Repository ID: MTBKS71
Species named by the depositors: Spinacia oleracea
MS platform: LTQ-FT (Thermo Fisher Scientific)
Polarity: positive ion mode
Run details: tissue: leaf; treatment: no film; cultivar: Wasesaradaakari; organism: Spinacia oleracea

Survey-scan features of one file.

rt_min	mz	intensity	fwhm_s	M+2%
17.21	810.416	2.2e5	493	-
17.21	288.135	4.6e4	8	-
17.31	385.186	5.2e4	8	-
17.38	380.033	4.2e4	268	-
17.41	819.220	6.0e4	10	-
17.44	965.280	6.8e4	8	-
17.50	307.806	2.7e5	7	-
17.50	298.463	9.3e4	7	-
17.50	461.206	3.5e4	7	-
17.62	605.283	4.6e4	9	-
17.65	205.097	2.9e5	9	-
17.65	246.124	6.7e4	7	-
17.65	409.187	3.1e4	7	-
17.67	633.517	1.2e5	9	-
17.67	633.717	1.1e5	9	-
17.67	633.316	1.0e5	7	-
17.67	633.918	7.5e4	9	-
17.67	634.118	4.7e4	7	-
17.70	561.697	4.3e4	7	-
17.70	701.870	4.2e4	9	-
17.70	593.199	3.9e4	7	-
17.70	701.619	3.3e4	7	-
17.73	205.098	4.7e4	9	-
17.83	369.166	3.5e4	6	-
17.89	810.918	1.8e5	464	-
17.96	235.181	1.2e5	32	-
18.02	550.178	3.7e4	10	-
18.02	489.775	3.4e4	8	-
18.08	657.167	3.4e5	7	7
18.18	235.181	1.1e5	19	-
18.21	288.135	5.2e4	10	-
18.24	645.251	5.3e4	8	-
18.27	833.237	1.0e5	8	-
18.37	268.082	3.3e4	12	-
18.56	235.181	1.1e5	31	-
18.65	811.419	9.1e4	544	-
18.68	408.180	1.9e5	7	4
18.71	340.829	1.7e5	5	-
18.71	331.485	7.1e4	9	-
18.71	965.280	4.4e4	9	-
18.74	728.370	3.7e4	9	-
18.74	728.620	3.1e4	7	-
18.76	540.613	3.3e4	73	-
18.86	344.134	5.3e4	9	-
18.89	1157.088	1.4e5	6	-
18.89	699.860	5.1e4	9	-
18.89	691.029	4.1e4	22	-
18.89	614.250	3.8e4	20	-
18.89	789.743	3.5e4	9	-
18.89	394.883	3.2e4	13	-
18.89	699.609	3.2e4	7	-
18.92	1048.388	1.9e6	7	-
18.92	552.814	5.1e4	11	-
18.92	691.014	5.1e4	9	-
18.92	614.236	5.0e4	11	-
18.92	700.111	4.4e4	6	-
18.92	787.044	3.5e4	5	-
18.92	394.870	3.2e4	12	-
18.92	811.920	3.2e4	409	-
18.92	460.680	3.2e4	14	-
18.95	614.260	3.6e4	16	-
18.95	552.835	3.6e4	11	-
18.98	408.181	1.4e5	9	-
19.01	634.944	4.8e4	7	-
19.07	819.221	1.2e5	7	-
19.13	1029.380	4.6e4	8	-
19.23	540.613	3.4e4	24	-
19.29	614.857	3.4e4	9	-
19.38	1043.054	5.2e5	7	-
19.38	235.181	1.4e5	39	-
19.38	678.367	6.5e4	11	-
19.38	678.653	5.1e4	11	-
19.38	691.052	4.4e4	11	-
19.38	614.264	4.1e4	19	-
19.38	593.822	4.1e4	11	-
19.38	593.572	4.0e4	13	-
19.38	552.845	3.5e4	13	-
19.38	594.897	3.4e4	9	-
19.38	678.080	3.3e4	9	-
19.38	789.770	3.1e4	17	-
19.41	565.250	7.2e4	7	-
19.41	678.510	7.1e4	13	-
19.41	593.697	5.1e4	9	-
19.41	1178.110	4.8e4	7	-
19.41	1177.776	4.7e4	7	-
19.41	678.224	4.5e4	13	-
19.41	593.948	3.4e4	13	-
19.44	803.226	1.8e5	7	-
19.51	1127.312	3.7e5	8	18
19.51	374.145	3.3e4	10	-
19.57	540.613	3.2e4	29	-
19.73	995.269	4.6e4	8	-
19.77	1002.041	3.3e4	8	-
19.80	759.200	1.6e5	8	-
19.80	469.192	1.1e5	10	-
19.83	1019.714	9.6e4	8	-
19.83	1020.714	4.1e4	8	-
19.86	357.119	5.2e4	10	-
19.89	982.369	2.0e5	9	-
19.89	691.029	3.8e4	21	-
